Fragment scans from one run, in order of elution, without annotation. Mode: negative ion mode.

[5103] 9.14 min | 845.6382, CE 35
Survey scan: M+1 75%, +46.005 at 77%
91.981; 398
124.019; 697
129.095; 542
192.173; 783
269.204; 829
270.773; 1000
314.729; 761
342.822; 842
448.122; 798
451.356; 996
498.773; 927

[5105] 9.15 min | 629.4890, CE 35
173.805; 746
255.871; 757
436.669; 744
485.385; 1000
519.749; 738

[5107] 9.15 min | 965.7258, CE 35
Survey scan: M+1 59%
179.820; 69
184.870; 68
225.113; 73
253.215; 82
255.232; 878
256.816; 79
281.247; 1000
307.189; 129
397.101; 76
550.565; 82
568.259; 81
576.962; 83
609.303; 89
783.052; 99
815.633; 175
838.731; 81
901.706; 160

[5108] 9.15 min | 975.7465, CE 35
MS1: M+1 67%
98.962; 60
105.912; 70
126.068; 82
140.882; 118
147.111; 117
163.104; 112
219.260; 118
235.197; 127
281.247; 1000
370.440; 139
545.144; 149
648.949; 130
655.784; 139
683.665; 127
729.997; 143
797.560; 139
931.805; 136

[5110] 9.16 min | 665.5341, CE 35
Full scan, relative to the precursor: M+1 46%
80.026; 882
148.027; 964
181.888; 937
202.851; 886
239.787; 942
573.196; 1000
582.895; 876

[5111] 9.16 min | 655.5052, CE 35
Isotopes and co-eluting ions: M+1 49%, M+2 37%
79.057; 128
101.790; 126
106.278; 131
173.401; 695
173.410; 1000
340.292; 154

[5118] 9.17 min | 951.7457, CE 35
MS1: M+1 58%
97.870; 137
97.968; 114
99.948; 159
100.112; 146
103.962; 127
119.960; 142
141.064; 183
255.231; 947
273.327; 213
281.247; 1000
283.254; 233
337.659; 219
340.794; 261
365.851; 242
492.676; 246
504.197; 274
611.080; 260
707.638; 221

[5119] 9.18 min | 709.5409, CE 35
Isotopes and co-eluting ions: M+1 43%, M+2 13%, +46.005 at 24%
85.962; 578
135.029; 667
155.060; 558
157.887; 507
281.248; 1000
351.339; 580
355.132; 613
369.381; 617
554.786; 608
566.816; 548
567.882; 535

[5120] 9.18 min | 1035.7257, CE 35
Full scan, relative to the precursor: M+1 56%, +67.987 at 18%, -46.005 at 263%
112.985; 327
154.014; 130
154.961; 125
295.021; 153
374.726; 165
407.127; 163
460.001; 161
549.349; 155
807.571; 159
856.756; 176
990.742; 1000

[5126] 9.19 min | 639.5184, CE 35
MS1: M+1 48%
84.915; 794
181.131; 907
205.971; 979
279.943; 925
315.871; 970
354.305; 890
549.441; 1000

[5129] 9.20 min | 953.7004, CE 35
114.103; 460
185.987; 669
205.770; 761
267.776; 755
281.246; 1000
323.884; 800
534.392; 889

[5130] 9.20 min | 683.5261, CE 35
391.232; 25
505.274; 21
505.318; 1000
637.415; 472

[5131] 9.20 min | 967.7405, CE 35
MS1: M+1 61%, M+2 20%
147.052; 68
155.107; 254
193.773; 94
209.117; 267
255.231; 901
256.236; 123
281.247; 1000
282.251; 94
340.082; 106
419.436; 105
469.068; 103
673.231; 129
758.167; 100

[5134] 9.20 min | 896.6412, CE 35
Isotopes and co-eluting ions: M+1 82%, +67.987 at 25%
93.975; 135
99.041; 123
102.036; 152
112.866; 149
112.985; 1000
138.967; 201
178.001; 197
195.056; 234
390.959; 305
633.020; 327
690.903; 302
741.687; 308
760.524; 351
850.579; 705

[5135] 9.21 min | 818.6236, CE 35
114.153; 121
123.046; 161
130.016; 142
150.118; 163
207.264; 192
217.138; 188
270.829; 198
281.291; 222
306.009; 230
470.174; 197
818.630; 1000

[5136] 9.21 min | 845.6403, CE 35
168.042; 117
281.247; 21
780.086; 22
785.651; 1000
845.652; 47

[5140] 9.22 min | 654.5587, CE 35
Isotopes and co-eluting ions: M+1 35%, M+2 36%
86.991; 834
110.966; 869
127.029; 742
152.923; 1000

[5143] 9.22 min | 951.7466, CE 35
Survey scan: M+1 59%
103.905; 144
108.941; 158
119.038; 221
125.908; 205
170.183; 243
188.965; 284
196.993; 270
255.232; 951
281.247; 1000
318.265; 284
407.410; 281
522.956; 307
803.740; 362
949.341; 321

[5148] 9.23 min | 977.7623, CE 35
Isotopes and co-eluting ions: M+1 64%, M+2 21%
97.096; 88
125.889; 101
149.129; 125
152.868; 110
162.031; 113
174.844; 141
189.868; 123
207.809; 145
215.266; 122
267.188; 129
281.247; 1000
282.253; 154
423.861; 145
487.266; 127
802.062; 188
951.964; 182
959.516; 193

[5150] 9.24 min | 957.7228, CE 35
141.850; 205
147.065; 230
168.085; 229
247.088; 325
255.232; 573
284.261; 268
451.025; 280
779.541; 475
843.056; 367
911.645; 1000

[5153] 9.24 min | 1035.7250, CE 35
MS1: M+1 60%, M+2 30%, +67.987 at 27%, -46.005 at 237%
102.857; 383
112.985; 834
136.862; 516
141.049; 645
154.098; 669
192.095; 714
223.869; 819
569.987; 749
990.738; 1000

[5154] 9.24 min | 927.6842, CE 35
95.021; 271
112.985; 1000
119.917; 373
130.924; 385
133.058; 359
140.008; 443
140.029; 446
166.158; 400
349.913; 454
532.089; 490
601.641; 486
764.620; 527
799.661; 908

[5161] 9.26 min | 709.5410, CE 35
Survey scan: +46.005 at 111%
112.986; 1000
183.048; 746
213.085; 644
595.737; 662
647.771; 624

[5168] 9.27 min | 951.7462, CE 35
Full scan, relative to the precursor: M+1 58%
109.143; 174
114.908; 219
167.827; 284
182.834; 263
232.988; 297
247.108; 314
255.232; 822
281.247; 1000
420.389; 372
500.367; 341
745.528; 319
902.713; 347

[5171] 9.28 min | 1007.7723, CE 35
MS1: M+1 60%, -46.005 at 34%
111.110; 195
112.985; 448
125.120; 287
164.040; 299
179.156; 323
236.942; 307
246.915; 329
281.247; 1000
625.239; 362
656.460; 366
711.990; 413
735.930; 384

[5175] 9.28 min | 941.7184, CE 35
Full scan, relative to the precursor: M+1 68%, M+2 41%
104.021; 461
112.995; 422
122.076; 603
153.932; 507
277.286; 672
310.163; 751
394.784; 809
536.369; 951
560.978; 753
615.645; 1000
642.780; 738
690.588; 728
783.219; 810
928.790; 734

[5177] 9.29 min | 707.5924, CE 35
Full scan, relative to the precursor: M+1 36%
112.986; 1000
120.900; 164
166.039; 196
206.199; 186
343.080; 156
355.754; 193
366.875; 182
386.666; 201
410.272; 179
556.840; 234

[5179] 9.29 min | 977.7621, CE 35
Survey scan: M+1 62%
104.131; 81
125.073; 107
138.108; 137
153.051; 118
238.801; 170
281.247; 1000
282.251; 162
338.126; 168
415.406; 142
444.220; 183
674.645; 164

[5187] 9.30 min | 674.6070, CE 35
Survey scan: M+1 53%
92.058; 832
92.898; 794
203.097; 889
413.902; 869
541.325; 1000

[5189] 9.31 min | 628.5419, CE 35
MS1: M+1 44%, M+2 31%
167.950; 765
269.839; 729
348.277; 818
373.105; 779
628.543; 1000

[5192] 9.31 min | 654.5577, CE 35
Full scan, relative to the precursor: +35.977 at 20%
332.356; 641
403.121; 655
516.617; 697
550.692; 667
648.118; 700
654.559; 1000

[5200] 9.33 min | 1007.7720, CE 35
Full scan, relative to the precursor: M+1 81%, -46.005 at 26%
139.962; 123
140.982; 133
245.195; 170
281.247; 1000
388.285; 162
398.289; 202
420.282; 181
495.875; 167
499.181; 159
616.145; 213
827.573; 170
905.211; 183
943.583; 225
954.652; 202

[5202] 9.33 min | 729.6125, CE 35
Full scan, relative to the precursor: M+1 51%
165.858; 877
223.782; 800
244.827; 800
273.110; 752
279.295; 661
305.268; 772
308.969; 723
432.342; 898
525.955; 833
555.102; 824
644.600; 1000
675.340; 898

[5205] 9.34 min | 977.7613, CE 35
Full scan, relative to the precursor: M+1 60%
227.241; 209
281.247; 1000
446.249; 171
504.547; 178
688.616; 200
718.105; 221

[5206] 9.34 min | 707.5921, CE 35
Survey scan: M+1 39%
98.096; 863
112.986; 1000
179.794; 792
432.664; 798
455.516; 795

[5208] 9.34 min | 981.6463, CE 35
112.985; 876
140.968; 205
156.175; 215
185.990; 217
239.875; 232
255.232; 615
281.247; 440
296.981; 236
321.767; 229
364.299; 253
465.752; 242
479.372; 238
503.829; 251
594.872; 285
785.651; 1000
935.676; 653

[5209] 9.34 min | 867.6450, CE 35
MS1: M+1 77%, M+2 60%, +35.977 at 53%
118.867; 135
138.086; 143
143.875; 157
179.088; 170
265.960; 212
345.223; 241
503.198; 192
597.166; 177
610.973; 188
612.159; 193
615.321; 209
633.931; 202
715.410; 213
821.583; 1000

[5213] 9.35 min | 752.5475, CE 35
99.851; 185
100.933; 332
101.932; 178
112.985; 280
115.011; 179
149.030; 232
149.936; 240
158.975; 300
179.848; 240
520.366; 352
575.921; 305
706.498; 1000

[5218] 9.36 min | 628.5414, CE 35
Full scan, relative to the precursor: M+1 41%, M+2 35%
126.927; 853
156.032; 974
461.746; 1000
487.288; 982
498.165; 917

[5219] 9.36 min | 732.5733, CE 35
99.012; 59
101.008; 56
101.991; 60
112.985; 298
129.119; 73
132.111; 73
132.117; 89
148.165; 78
294.738; 132
316.979; 115
463.289; 130
555.333; 154
596.384; 130
627.518; 1000
686.110; 108
687.434; 473
687.576; 790

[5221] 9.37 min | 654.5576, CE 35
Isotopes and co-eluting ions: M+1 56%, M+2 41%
299.759; 971
323.378; 926
610.420; 855
654.557; 1000

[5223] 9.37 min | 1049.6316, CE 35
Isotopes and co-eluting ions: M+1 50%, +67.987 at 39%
108.114; 392
108.922; 387
112.985; 1000
202.068; 485
359.866; 651
404.401; 670
413.120; 572
413.152; 587
429.711; 653
439.463; 698
497.062; 633
499.445; 539
524.126; 622
934.916; 626

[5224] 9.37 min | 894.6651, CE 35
98.940; 512
101.102; 493
102.072; 543
141.161; 800
142.183; 675
162.096; 691
172.802; 812
189.924; 716
190.014; 822
341.883; 1000

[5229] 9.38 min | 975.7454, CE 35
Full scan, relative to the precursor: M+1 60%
105.014; 82
126.908; 79
130.935; 104
146.960; 319
174.955; 565
265.139; 134
280.804; 126
281.247; 1000
394.421; 145
461.938; 148
797.569; 170
937.208; 136

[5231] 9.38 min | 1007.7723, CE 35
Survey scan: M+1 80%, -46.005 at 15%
112.985; 235
132.901; 229
157.024; 283
162.991; 281
168.046; 329
191.957; 289
232.274; 367
254.224; 368
281.247; 1000
393.732; 329
498.750; 357
515.938; 356
576.453; 410

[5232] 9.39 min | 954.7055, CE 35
96.976; 32
108.987; 30
112.138; 39
128.054; 50
157.980; 43
229.259; 49
234.859; 54
240.890; 48
562.736; 49
776.547; 288
908.554; 37
908.642; 1000
933.543; 72

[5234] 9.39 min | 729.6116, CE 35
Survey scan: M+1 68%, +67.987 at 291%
223.194; 940
243.189; 852
444.213; 935
653.224; 1000

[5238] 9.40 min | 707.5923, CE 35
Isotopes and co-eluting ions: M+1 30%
154.981; 779
158.980; 784
245.924; 863
289.117; 737
438.924; 1000

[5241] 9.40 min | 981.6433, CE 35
112.985; 1000
137.111; 251
205.019; 324
255.232; 661
281.246; 965
785.652; 583
935.666; 763

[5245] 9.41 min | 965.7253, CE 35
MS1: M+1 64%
103.129; 64
104.044; 73
106.053; 72
108.055; 80
129.083; 110
133.088; 95
153.091; 129
179.107; 256
255.231; 981
256.235; 278
281.247; 1000
282.250; 552
447.827; 147
631.143; 148
723.085; 147
802.622; 352

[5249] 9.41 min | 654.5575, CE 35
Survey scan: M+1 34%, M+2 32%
80.978; 753
96.098; 744
147.900; 745
165.017; 840
196.787; 1000
406.264; 977
423.342; 807
427.212; 914
492.420; 927
564.418; 842

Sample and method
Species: Homo sapiens
Acquired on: Obitrap ID-X Tribrid
Material: tibial bone
Time: 2-10 days (fresh, pre-placement)
Clinical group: deceased body donor
Decomposition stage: Fresh
Method: HILIC, negative ESI, metabolomics
Study: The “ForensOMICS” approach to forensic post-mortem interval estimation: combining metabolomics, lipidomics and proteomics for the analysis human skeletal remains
